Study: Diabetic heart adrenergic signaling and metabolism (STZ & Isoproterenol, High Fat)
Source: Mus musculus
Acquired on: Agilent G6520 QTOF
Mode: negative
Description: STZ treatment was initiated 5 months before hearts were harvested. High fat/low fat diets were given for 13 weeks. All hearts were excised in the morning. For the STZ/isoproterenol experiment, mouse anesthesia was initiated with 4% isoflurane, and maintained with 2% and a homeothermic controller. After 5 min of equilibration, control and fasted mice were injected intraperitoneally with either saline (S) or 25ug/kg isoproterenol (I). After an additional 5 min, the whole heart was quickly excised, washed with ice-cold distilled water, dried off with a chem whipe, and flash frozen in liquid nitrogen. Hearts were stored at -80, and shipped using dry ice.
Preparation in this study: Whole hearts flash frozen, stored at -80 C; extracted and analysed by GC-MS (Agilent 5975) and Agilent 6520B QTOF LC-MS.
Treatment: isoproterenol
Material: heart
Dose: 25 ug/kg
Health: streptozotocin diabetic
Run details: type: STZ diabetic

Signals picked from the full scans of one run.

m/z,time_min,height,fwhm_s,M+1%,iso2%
351.215,4.23,5.8e3,12,28,-
255.228,4.24,3.3e6,12,18,2
435.288,4.24,7.9e3,11,28,-
275.196,4.26,2.5e4,11,22,-
265.212,4.26,1.0e4,11,24,-
59.013,4.26,7.2e3,50,-,-
1176.214,4.28,8.9e3,12,38,12
253.212,4.29,3.2e5,11,17,-
297.239,4.29,8.8e3,9,-,-
296.129,4.31,2.7e4,34,15,-
172.987,4.31,1.9e4,9,7,8
343.221,4.33,9.6e3,19,26,-
251.197,4.34,1.4e5,11,19,-
241.212,4.34,6.0e4,11,17,2
295.222,4.34,2.1e4,12,27,-
321.038,4.34,1.4e4,10,20,9
365.335,4.36,1.0e4,20,31,-
239.197,4.36,8.5e3,12,15,-
117.072,4.39,3.0e4,46,11,-
405.148,4.39,1.0e4,48,-,-
249.181,4.41,2.6e4,14,17,-
368.103,4.41,6.2e3,77,-,-
116.069,4.44,5.1e5,46,-,-
227.197,4.44,1.5e5,13,16,2
366.102,4.44,1.1e4,74,-,-
339.320,4.44,1.0e4,25,26,-
166.025,4.44,7.6e3,37,10,-
367.098,4.46,4.1e4,76,-,-
319.222,4.46,6.6e3,17,-,-
959.606,4.46,5.1e3,19,64,-
247.165,4.46,4.6e3,15,22,-
310.120,4.48,2.8e4,17,16,-
225.181,4.48,2.7e4,14,16,-
130.060,4.53,5.9e4,75,-,-
293.206,4.53,8.6e3,26,-,-
509.279,4.53,6.8e3,22,32,-
188.982,4.54,3.4e4,10,-,-
109.027,4.54,9.6e3,10,9,-
267.192,4.59,1.4e4,16,20,-
190.009,4.59,4.4e3,9,-,-
